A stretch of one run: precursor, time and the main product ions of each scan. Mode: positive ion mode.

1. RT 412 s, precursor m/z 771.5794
753.605 100
760.582 90
591.551 37
573.542 33
184.073 25
723.494 15
761.587 14
262.252 14
630.544 12
599.498 10
263.255 8
762.598 8
763.592 7
590.548 6
572.537 5
561.540 5

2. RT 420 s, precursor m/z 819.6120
634.583 100
761.586 66
678.553 14
633.580 11
184.073 9
760.583 6

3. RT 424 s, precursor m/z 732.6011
184.074 100
535.507 91
553.518 64
570.572 51
313.274 43
552.559 37
591.532 29
569.568 19
311.258 16
551.559 12
568.564 8
550.555 8
285.243 6
339.289 6
185.077 6
577.519 5

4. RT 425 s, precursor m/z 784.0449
184.073 100
766.619 79
724.491 40
604.559 34
784.038 32
586.548 31
600.506 30
262.252 19
642.546 11
761.579 10
725.497 10
781.078 9
578.507 8
578.523 8
599.505 7
586.614 7
760.565 7
146.981 7

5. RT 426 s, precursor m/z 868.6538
810.597 100
683.594 23
184.074 12

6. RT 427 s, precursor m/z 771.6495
630.547 100
629.540 15
184.073 15
628.536 13
760.583 8
736.606 7
754.618 6

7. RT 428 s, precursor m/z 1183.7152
1183.720 100
1120.696 30
1121.031 19
1178.050 10
1120.361 8
289.151 7
760.583 7
1050.690 7
1087.673 7
786.599 7
1173.762 7
937.112 7
1139.705 6
1173.261 5
993.649 5
1178.381 5
1124.227 5
1050.202 5

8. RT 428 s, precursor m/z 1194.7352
1183.387 100
1183.722 85
1120.697 40
1120.362 37
1173.259 13
1177.713 12
1189.063 11
1184.055 11
1189.398 10
289.151 10
1050.193 10
1178.046 10
1087.674 9
937.109 9
1087.339 9
1173.762 9
1123.727 8
993.653 7

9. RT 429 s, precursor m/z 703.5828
340.293 100
339.290 82
562.525 67
364.261 43
365.265 36
313.275 33
314.278 29
391.280 16
390.277 16
184.074 10
463.302 6
462.298 5
561.526 5

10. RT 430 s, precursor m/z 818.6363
760.582 100
633.579 53
184.074 15

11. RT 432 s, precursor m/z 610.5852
610.584 100
575.494 49
59.063 36
592.564 23
338.277 17
264.268 16
312.262 16
339.278 13
593.506 13
313.264 9
311.258 9
337.272 9
574.553 7
534.523 7
282.278 3
252.266 2
552.534 2
573.482 2

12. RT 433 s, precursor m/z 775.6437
184.074 100
578.520 44
757.626 33
185.077 30
596.531 14
313.274 14
339.289 14
340.292 13
314.277 11
595.576 10
773.115 9
577.519 9
577.562 5
125.000 4

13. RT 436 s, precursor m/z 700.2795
390.279 100
311.259 66
559.505 46
339.282 31
313.268 18
313.286 14
537.482 12
97.080 10
59.061 8

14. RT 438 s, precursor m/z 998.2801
998.284 100
371.100 18
355.069 16
445.117 13
429.088 13
963.249 9
503.106 7
341.019 6
281.051 5
297.080 2
267.000 2
223.064 2
519.146 2
741.191 2
221.086 1
299.059 1
728.519 1
389.098 1

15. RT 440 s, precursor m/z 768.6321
750.617 100
627.535 38
588.570 36
262.253 27
709.513 19
570.560 12
184.074 6

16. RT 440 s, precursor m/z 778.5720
778.569 100
389.304 69
637.552 41
390.276 31
512.311 5
386.276 3
387.282 3

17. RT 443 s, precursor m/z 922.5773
922.583 100
728.554 79
195.036 21
339.290 18
390.277 13
864.644 7
587.534 6

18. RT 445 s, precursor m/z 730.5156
340.293 100
589.547 81
339.290 71
341.297 65
391.281 57
392.284 37
390.277 36
588.543 12
712.553 9
463.301 9
464.305 8
587.538 7

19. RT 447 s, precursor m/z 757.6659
739.624 100
577.573 56
264.269 24
265.273 18
559.564 18
576.570 11
595.585 9

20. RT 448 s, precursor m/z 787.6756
184.074 100
769.637 71
607.584 24
589.575 20
185.077 12
264.269 8
606.574 5
186.078 5
265.272 4

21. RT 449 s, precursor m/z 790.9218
184.074 100
185.077 47
186.078 21
788.082 10
125.000 5

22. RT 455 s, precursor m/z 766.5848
766.578 100
389.303 23
361.275 9
625.553 9
378.277 7
406.307 5
262.254 3
263.257 3
184.073 2
586.580 2
748.564 1
512.313 1
484.281 1
625.516 1
280.301 1

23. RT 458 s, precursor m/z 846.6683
788.611 100
661.609 64
184.074 12

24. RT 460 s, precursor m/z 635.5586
313.275 100
314.278 97
618.518 69
600.507 49
362.278 24
288.241 19
361.274 19
287.237 18
270.231 13
269.228 11
203.180 10
204.185 7

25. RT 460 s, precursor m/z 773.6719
184.074 100
632.568 73
755.643 21
631.565 5

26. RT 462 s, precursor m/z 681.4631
664.454 100
608.392 30
552.327 20
496.269 15
495.265 6
551.323 5

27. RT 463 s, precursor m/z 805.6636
805.671 100
626.606 25
184.074 23
788.657 17
747.606 17
608.590 14
787.663 5
414.307 5
625.620 4
664.577 3
643.623 3
413.304 3
606.557 3
623.618 3
690.650 2
393.295 2
642.626 2
392.287 1

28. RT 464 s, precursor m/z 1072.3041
1072.303 100
355.069 18
371.101 15
429.089 11
445.119 9
1037.267 9
503.108 5
341.020 5
281.053 4
519.135 2
577.117 2
266.999 2
415.038 1
1021.233 1
297.080 1
223.066 1
221.088 1
593.152 1

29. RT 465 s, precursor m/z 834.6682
816.671 100
184.074 79
776.617 60
654.618 47
649.602 13
264.269 10
636.600 10
636.629 8
775.567 8
774.523 7
813.694 7
651.581 6
672.617 6
665.601 6
776.679 5
661.625 5
185.076 4
262.259 4

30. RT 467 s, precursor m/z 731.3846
339.288 100
340.292 86
392.291 79
393.295 75
590.556 73
463.300 14
713.564 13
308.302 12
589.554 12
462.297 11
307.299 11
294.315 8
295.319 6
729.227 5
265.252 5
467.331 4

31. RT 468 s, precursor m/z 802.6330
784.651 100
802.639 72
622.601 51
604.590 42
621.599 17
184.073 17
603.587 16
265.271 13
264.268 13
602.585 9
620.595 8
592.591 8
640.613 6
606.606 6
266.275 4

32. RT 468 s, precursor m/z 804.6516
786.658 100
184.073 30
385.274 19
624.606 17
604.591 16
606.596 14
661.612 13
622.605 11
420.324 11
265.272 10
623.601 9
264.270 8
185.076 8
605.594 8
784.653 7
663.574 6
266.275 4
746.600 4

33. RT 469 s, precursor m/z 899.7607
782.646 100
899.757 80
620.594 36
602.585 24
800.658 22
841.645 7
264.268 6
714.645 6
590.586 4

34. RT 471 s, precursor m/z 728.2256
339.290 100
390.277 43
587.539 35
462.297 8

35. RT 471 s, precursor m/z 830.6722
772.618 100
830.665 63
731.576 27
812.673 18
184.073 16
687.626 13
770.527 11
339.290 7
340.293 5
730.569 5
813.680 4

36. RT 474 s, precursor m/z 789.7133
184.074 100
185.077 35
186.078 13
771.662 7
787.133 5

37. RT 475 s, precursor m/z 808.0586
604.599 100
766.649 76
586.587 69
264.267 68
628.601 57
282.281 33
415.319 32
416.317 31
630.619 28
252.268 28
646.611 26
262.254 26
392.294 25
574.589 24
588.597 24
340.355 22
666.584 21
588.618 16

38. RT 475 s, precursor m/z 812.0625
793.668 100
631.618 83
613.609 32
264.269 27
265.272 21
630.617 17
649.630 11
794.672 7
615.625 6
612.606 6
601.611 5
282.280 5
252.269 4

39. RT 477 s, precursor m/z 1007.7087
813.681 100
1007.707 21
184.073 13

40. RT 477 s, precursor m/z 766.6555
766.651 100
264.268 20
586.588 11
604.600 6
588.603 3
282.278 2
252.268 2
574.589 2
764.193 1

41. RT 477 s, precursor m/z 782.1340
641.581 100
393.335 88
390.288 52
264.269 40
361.274 28
419.350 26
362.281 23
391.311 18
604.603 17
184.071 17
602.589 14
766.636 13
640.590 12
363.277 10
392.295 10
364.260 9
420.332 9
420.306 8

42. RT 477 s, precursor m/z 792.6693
792.662 100
264.269 21
612.604 16
630.616 8
614.620 4
282.279 2
252.268 2
600.604 2
790.124 2

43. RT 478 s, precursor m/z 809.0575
628.596 100
262.252 71
646.606 36
630.615 29
264.270 28
616.602 20
792.669 19
750.569 13
612.612 13
667.596 11
600.605 10
250.251 10
629.597 9
614.619 9
806.082 9
790.640 9
790.666 7
626.586 6

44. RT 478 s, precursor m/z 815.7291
184.073 100
797.668 50
185.076 48
186.077 19
635.614 13
617.602 11
813.069 8
125.000 5
264.267 4

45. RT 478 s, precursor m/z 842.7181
842.713 100
766.650 25
604.599 10
784.658 7
59.063 4
264.268 3
586.588 2
824.682 1
184.073 1
622.611 1

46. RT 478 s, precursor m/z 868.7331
868.728 100
792.667 44
630.615 20
810.680 13
59.063 6
264.268 5
612.604 5
648.626 3

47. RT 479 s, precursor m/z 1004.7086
1004.706 100
792.667 47
195.036 33
810.678 21
630.616 17
689.637 4
264.269 4
612.605 4
648.623 3

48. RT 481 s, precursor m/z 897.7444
792.667 100
810.680 54
897.744 43
630.618 41
839.695 15
712.629 11
612.602 10
264.270 9
207.998 6
648.627 6
690.641 5

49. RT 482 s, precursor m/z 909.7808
792.669 100
810.680 53
909.784 52
630.614 43
612.607 12
264.269 8
648.627 7

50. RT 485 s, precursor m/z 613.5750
578.521 100
340.294 29
314.278 24
313.275 24
339.291 22
596.532 8

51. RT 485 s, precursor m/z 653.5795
548.477 100
382.303 98
381.302 80
635.620 77
576.506 41
408.320 37
355.285 33
380.287 33
59.063 30
356.289 28
339.288 21
617.605 20
379.288 19
407.313 18
264.268 18
603.540 16
353.269 16
547.473 16

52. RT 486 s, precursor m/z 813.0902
650.642 100
632.631 91
184.075 26
794.678 23
651.649 15
633.637 12
284.296 9
614.622 7
266.286 4

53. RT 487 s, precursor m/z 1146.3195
1146.326 100
355.071 14
371.101 14
429.087 12
445.122 11
1111.283 9
503.112 4
341.021 4
281.052 3
823.639 3
816.641 3
519.137 2
816.685 2
577.142 2
1095.263 1
835.678 1
297.085 1
266.999 1

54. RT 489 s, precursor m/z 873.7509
815.696 100
688.629 48
184.072 22

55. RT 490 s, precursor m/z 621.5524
603.588 100
339.289 26
621.549 25
262.254 22
340.294 19
263.258 17
585.578 9
337.277 9
341.305 7
604.531 6
265.272 4

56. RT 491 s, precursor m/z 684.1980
684.202 100
429.090 29
341.019 17
355.070 12
221.085 5
281.054 4
266.998 3
400.988 3
207.032 3
295.104 2
147.066 1

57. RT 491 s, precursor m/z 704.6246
59.064 100
60.066 8
419.255 7
184.073 6
702.355 5
449.356 5
628.608 5
563.539 4

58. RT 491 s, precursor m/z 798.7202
780.666 100
618.615 76
600.606 34
264.270 23
636.628 15
602.622 8
282.281 7
588.608 7
252.270 5

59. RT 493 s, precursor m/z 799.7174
781.669 100
619.619 57
601.610 21
264.269 19
265.273 14
618.617 12
637.631 9

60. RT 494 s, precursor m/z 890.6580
890.661 100
705.662 22
630.610 19
648.629 15
618.613 13
632.634 13
184.075 8
264.268 7
810.685 7
704.660 6
252.269 5
384.384 5
282.280 4
811.683 3
810.658 3
707.591 3
366.373 3
649.633 3

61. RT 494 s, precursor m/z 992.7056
992.706 100
780.667 42
195.037 24
798.680 20
618.616 15
600.611 4
636.626 4
264.271 3

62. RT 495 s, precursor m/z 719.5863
719.588 100
578.518 22
59.063 16
184.074 11
684.598 7
604.550 5
577.528 4
311.285 3
602.601 3
186.076 1

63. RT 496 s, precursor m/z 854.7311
836.695 100
674.643 39
656.632 36
264.269 9
644.631 7
692.653 5
658.649 5
292.300 5

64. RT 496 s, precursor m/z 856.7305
856.728 100
838.701 43
780.666 16
676.649 11
658.639 9
659.596 8
618.618 7
798.678 4
264.269 3
675.646 3
677.609 3
657.639 3
796.545 3
339.291 3
395.352 3
59.063 2
656.632 2
694.664 2

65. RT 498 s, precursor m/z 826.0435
807.688 100
645.637 38
262.253 13
627.626 12
263.259 9
644.636 6
663.646 5

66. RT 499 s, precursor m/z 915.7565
810.679 100
915.757 62
648.626 30
630.614 26
828.689 25
816.641 19
850.668 12
264.269 6

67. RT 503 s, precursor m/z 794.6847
794.680 100
264.269 22
614.622 22
632.632 12
616.638 7
282.280 3
602.620 3
252.269 3
792.129 3
368.389 2
444.331 1

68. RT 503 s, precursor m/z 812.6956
794.677 100
632.627 83
614.617 42
264.267 23
812.688 17
650.639 17
616.634 13
602.620 12
796.528 10
282.278 9
796.748 7
796.959 7
252.268 7
795.869 6
368.388 6
796.288 5
792.135 5

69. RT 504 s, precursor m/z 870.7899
794.683 100
632.632 46
812.694 30
59.064 13
264.269 12
614.622 11
650.642 7
867.951 5

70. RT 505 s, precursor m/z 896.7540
896.759 100
820.698 14
658.650 8
838.716 4
836.667 3
184.073 3
264.270 2
632.637 2
794.686 2
59.062 2
711.620 2
676.661 1
602.619 1
689.648 1
640.648 1
809.599 1
640.622 1

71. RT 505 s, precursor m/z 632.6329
632.630 100
264.269 57
614.620 13
282.279 10
252.268 5
602.621 3

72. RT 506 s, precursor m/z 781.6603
781.666 100
738.550 17
389.306 13
721.523 11
508.390 10
59.063 9
640.565 7
390.316 6
764.656 5
390.308 5
779.133 4
606.560 3
575.503 3
573.495 3
482.420 3
763.698 3
640.603 2
576.491 2

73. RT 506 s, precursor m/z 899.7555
794.683 100
812.690 56
899.763 42
632.633 37
614.626 11
264.268 11
841.713 9
650.641 5

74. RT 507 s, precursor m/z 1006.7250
1006.721 100
794.683 51
195.036 33
812.692 21
632.632 16
614.621 4
264.269 4
650.644 3
116.969 2

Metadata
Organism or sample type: Mus musculus
Genotype: wild type
Strain: BTBR
Time: 36 weeks of age
Material: sciatic nerve
Method: QTOF positive mode
Treatment: control diet
Project: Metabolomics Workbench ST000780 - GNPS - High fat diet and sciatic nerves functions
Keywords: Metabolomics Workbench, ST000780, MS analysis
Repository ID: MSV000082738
